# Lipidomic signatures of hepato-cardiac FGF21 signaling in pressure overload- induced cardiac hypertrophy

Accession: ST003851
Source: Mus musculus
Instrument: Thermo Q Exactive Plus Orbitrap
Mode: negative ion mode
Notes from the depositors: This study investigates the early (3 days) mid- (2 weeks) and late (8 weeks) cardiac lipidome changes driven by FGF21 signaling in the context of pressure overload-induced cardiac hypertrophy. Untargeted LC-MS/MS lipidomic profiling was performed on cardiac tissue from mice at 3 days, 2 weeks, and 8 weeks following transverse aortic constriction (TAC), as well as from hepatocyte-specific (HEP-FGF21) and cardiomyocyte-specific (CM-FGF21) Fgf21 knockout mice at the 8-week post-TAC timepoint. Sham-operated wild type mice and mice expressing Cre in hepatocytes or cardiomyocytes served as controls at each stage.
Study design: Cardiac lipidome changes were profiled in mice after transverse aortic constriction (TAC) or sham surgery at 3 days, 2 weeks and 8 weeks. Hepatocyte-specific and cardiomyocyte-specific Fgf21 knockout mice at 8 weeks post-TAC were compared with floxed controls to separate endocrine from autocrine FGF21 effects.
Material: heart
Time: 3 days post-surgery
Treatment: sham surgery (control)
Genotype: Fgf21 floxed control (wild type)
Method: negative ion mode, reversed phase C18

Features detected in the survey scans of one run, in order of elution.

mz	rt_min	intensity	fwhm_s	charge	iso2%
271.0012	6.67	6.5e4	19	-	-
193.9257	6.68	2.8e5	15	-	-
746.5051	6.68	1.2e5	8	-	-
214.9930	6.68	1.1e5	23	-	-
202.9928	6.68	1.0e5	20	-	-
186.9977	6.68	9.8e4	28	-	-
944.5640	6.68	8.8e4	9	1	-
162.9975	6.68	8.6e4	14	-	-
866.5477	6.68	7.3e4	9	-	-
465.0547	6.68	6.7e4	10	-	-
575.0528	6.68	6.7e4	23	-	-
775.5889	6.69	1.6e5	9	-	-
1024.5082	6.69	1.4e5	9	-	-
990.5542	6.69	1.3e5	9	1	-
383.0154	6.69	1.2e5	9	-	-
469.0297	6.69	1.1e5	22	-	-
222.9993	6.69	9.2e4	23	-	-
423.0084	6.69	8.5e4	24	-	-
543.0467	6.69	7.4e4	22	-	-
481.0298	6.69	7.1e4	9	-	-
367.0206	6.69	6.8e4	16	-	-
385.0312	6.69	6.6e4	12	-	-
264.9909	6.69	6.6e4	22	-	-
298.9963	6.69	6.5e4	15	-	-
342.8556	6.70	1.4e5	13	-	-
246.9998	6.70	1.2e5	25	-	-
265.0107	6.70	1.0e5	12	-	-
750.5091	6.70	9.7e4	9	-	-
194.9876	6.70	7.7e4	24	-	-
154.9912	6.70	7.4e4	22	-	-
445.0120	6.70	6.7e4	22	-	-
195.0065	6.70	6.7e4	14	-	-
212.9972	6.71	1.1e5	17	-	-
415.0215	6.71	1.1e5	24	-	-
206.9878	6.71	1.0e5	24	-	-
320.9982	6.71	6.2e4	12	-	-
217.0087	6.71	6.2e4	18	-	-
497.0247	6.72	1.0e5	25	-	-
212.9101	6.72	9.5e4	4	-	-
315.0077	6.72	7.3e4	26	-	-
336.9935	6.72	7.2e4	15	-	-
451.0028	6.72	6.6e4	20	-	-
657.0567	6.72	6.5e4	17	-	-
563.0338	6.72	6.5e4	20	-	-
541.0312	6.72	6.3e4	12	-	-
230.9881	6.72	6.3e4	5	-	-
649.0324	6.72	6.3e4	18	-	-
347.0140	6.73	8.1e4	13	-	-
170.9863	6.74	1.3e5	29	-	-
561.0372	6.74	1.0e5	24	-	-
245.0041	6.74	8.3e4	13	-	-
673.0517	6.74	6.6e4	11	-	-
236.9953	6.74	6.1e4	11	-	-
772.5303	6.75	1.3e5	6	-	-
349.0135	6.75	1.2e5	16	-	-
599.0348	6.75	8.4e4	21	-	-
295.0013	6.75	7.6e4	20	-	-
493.0133	6.77	7.2e4	12	-	-
281.0056	6.77	7.0e4	22	-	-
220.8867	6.77	6.7e4	13	-	-
807.5383	6.78	1.2e5	15	-	-
814.5404	6.78	1.1e5	11	1	-
856.5116	6.78	9.4e4	9	1	-
930.4605	6.78	7.9e4	7	1	86
475.0222	6.78	7.1e4	13	-	-
593.0258	6.78	6.9e4	21	-	-
873.5512	6.79	1.2e5	8	-	-
944.4761	6.79	1.2e5	6	1	-
773.5340	6.79	1.1e5	7	-	-
473.2830	6.79	1.1e5	12	-	-
904.4447	6.79	8.2e4	6	-	-
221.0036	6.79	6.6e4	21	-	-
477.0183	6.79	6.2e4	16	-	-
325.1846	6.80	1.7e5	18	-	-
201.8581	6.80	1.0e5	11	-	-
238.9945	6.80	8.7e4	22	-	-
545.0256	6.80	8.5e4	11	-	-
252.9940	6.80	8.5e4	10	-	-
589.0319	6.80	7.1e4	22	-	-
637.0330	6.80	7.0e4	8	-	-
615.0460	6.80	6.7e4	24	-	-
231.9312	6.81	2.8e5	15	-	-
806.5356	6.81	2.8e5	10	-	-
193.9257	6.81	2.7e5	11	-	-
791.5430	6.81	2.5e5	9	-	-
992.4610	6.81	1.6e5	6	1	-
859.4441	6.81	1.3e5	7	-	-
339.2005	6.81	1.0e5	19	-	-
202.9964	6.81	8.7e4	11	-	-
230.9882	6.81	8.6e4	4	-	-
577.0317	6.81	7.8e4	24	-	-
591.0473	6.81	7.2e4	9	-	-
220.9873	6.81	6.9e4	6	-	-
493.0497	6.81	6.4e4	16	-	-
188.9970	6.83	1.2e5	28	-	-
477.0382	6.83	7.8e4	16	-	-
541.0507	6.83	6.7e4	6	-	-
297.1532	6.83	6.6e4	8	-	-
641.0449	6.83	6.2e4	13	-	-
258.9008	6.84	1.6e5	11	-	-
297.1628	6.84	1.0e5	21	-	-
267.0099	6.84	9.9e4	14	-	-
529.0307	6.84	9.4e4	28	-	-
473.0050	6.84	6.5e4	5	-	-
890.4652	6.85	1.1e5	7	1	-
495.0288	6.85	9.6e4	22	-	-
583.0388	6.85	7.5e4	5	-	-
569.0243	6.85	6.9e4	24	-	-
860.5457	6.86	1.7e5	10	-	-
557.0258	6.86	7.8e4	5	-	-
789.6961	6.86	7.1e4	7	-	-
399.0266	6.86	6.3e4	3	-	-
187.9407	6.87	1.2e5	13	-	-
643.0411	6.87	1.1e5	3	-	-
585.0201	6.87	6.7e4	13	-	-
623.0537	6.87	6.7e4	18	-	-
249.0190	6.87	6.2e4	11	-	-
830.4967	6.88	1.2e5	8	-	-
791.7075	6.88	1.2e5	9	-	-
171.0063	6.88	8.8e4	21	-	-
353.0247	6.88	8.1e4	24	-	-
521.0442	6.88	7.5e4	22	-	-
313.0116	6.88	6.6e4	4	-	-
645.0389	6.88	6.5e4	6	-	-
459.0473	6.88	6.3e4	6	-	-
974.4915	6.90	1.1e5	7	-	-
381.0199	6.90	1.0e5	17	-	-
595.0227	6.90	7.5e4	18	-	-
683.0545	6.90	6.8e4	6	-	-
940.5377	6.91	1.1e5	4	-	-
465.0182	6.91	1.1e5	31	-	-
463.0226	6.91	1.0e5	16	-	-
245.0040	6.91	7.9e4	3	-	-
910.4391	6.92	1.8e5	17	-	-
790.7022	6.92	1.5e5	10	-	-
399.0102	6.92	1.3e5	9	-	-
283.0012	6.92	1.0e5	28	-	-
363.0295	6.92	8.3e4	15	-	-
417.0011	6.92	8.2e4	12	-	-
205.0085	6.92	6.9e4	26	-	-
334.9974	6.92	6.2e4	17	-	-
780.5183	6.93	2.3e5	7	1	-
317.0068	6.93	1.2e5	15	-	-
331.0228	6.93	8.9e4	17	-	-
537.0182	6.93	8.1e4	4	-	-
767.5418	6.95	2.9e5	4	-	-
816.5331	6.96	2.2e5	5	-	-
921.4607	6.99	1.9e5	5	-	-
197.0021	6.99	1.4e5	10	-	-
763.1977	6.99	1.6e5	9	-	-
744.4993	6.99	1.5e5	7	-	-
761.8151	6.99	1.3e5	11	-	-
807.5382	7.04	1.5e5	7	-	-
473.2830	7.04	1.1e5	4	-	-
792.5551	7.05	2.7e5	12	1	-
860.4397	7.05	2.6e5	9	1	-
771.5167	7.05	1.6e5	6	-	-
349.0132	7.05	1.5e5	12	-	-
547.0214	7.05	1.1e5	7	-	-
415.0214	7.05	9.0e4	9	-	-
405.0175	7.05	8.4e4	10	-	-
257.0050	7.05	6.5e4	6	-	-
819.5381	7.06	2.0e5	16	-	-
579.0278	7.06	1.1e5	9	-	-
469.0297	7.06	9.5e4	12	-	-
258.9007	7.06	8.7e4	9	-	-
307.0023	7.06	8.4e4	6	-	-
437.0241	7.06	8.1e4	8	-	-
230.9878	7.06	7.8e4	4	-	-
399.0101	7.07	9.1e4	5	-	-
293.1761	7.07	9.0e4	10	-	-
374.9899	7.07	8.2e4	7	-	-
577.0320	7.07	7.8e4	10	-	-
445.0317	7.07	7.5e4	7	-	-
533.0425	7.07	7.2e4	9	-	-
821.4267	7.09	1.7e5	4	-	-
265.0106	7.09	1.3e5	5	-	-
152.9954	7.09	1.2e5	11	-	-
573.0199	7.09	1.1e5	9	-	-
507.0282	7.09	1.0e5	8	-	-
463.0228	7.09	9.5e4	12	-	-
187.0965	7.09	7.8e4	5	-	-
515.0153	7.09	7.4e4	8	-	-
202.9963	7.09	7.3e4	7	-	-
580.4951	7.10	1.9e5	7	-	-
1001.5066	7.10	1.9e5	6	-	-
820.4232	7.10	1.2e5	6	-	-
511.0400	7.10	9.4e4	5	-	-
192.9884	7.10	9.1e4	6	-	-
399.0268	7.10	6.7e4	7	-	-
565.0485	7.10	6.2e4	5	-	-
200.1184	7.12	9.0e4	8	-	-
214.9929	7.12	8.7e4	6	-	-
541.0305	7.12	8.5e4	6	-	-
212.9970	7.12	7.5e4	4	-	-
621.0386	7.12	7.4e4	7	-	-
551.0329	7.12	6.6e4	5	-	-
1000.5070	7.13	9.2e4	4	-	-
341.0044	7.13	9.2e4	6	-	-
230.9877	7.13	7.5e4	16	-	-
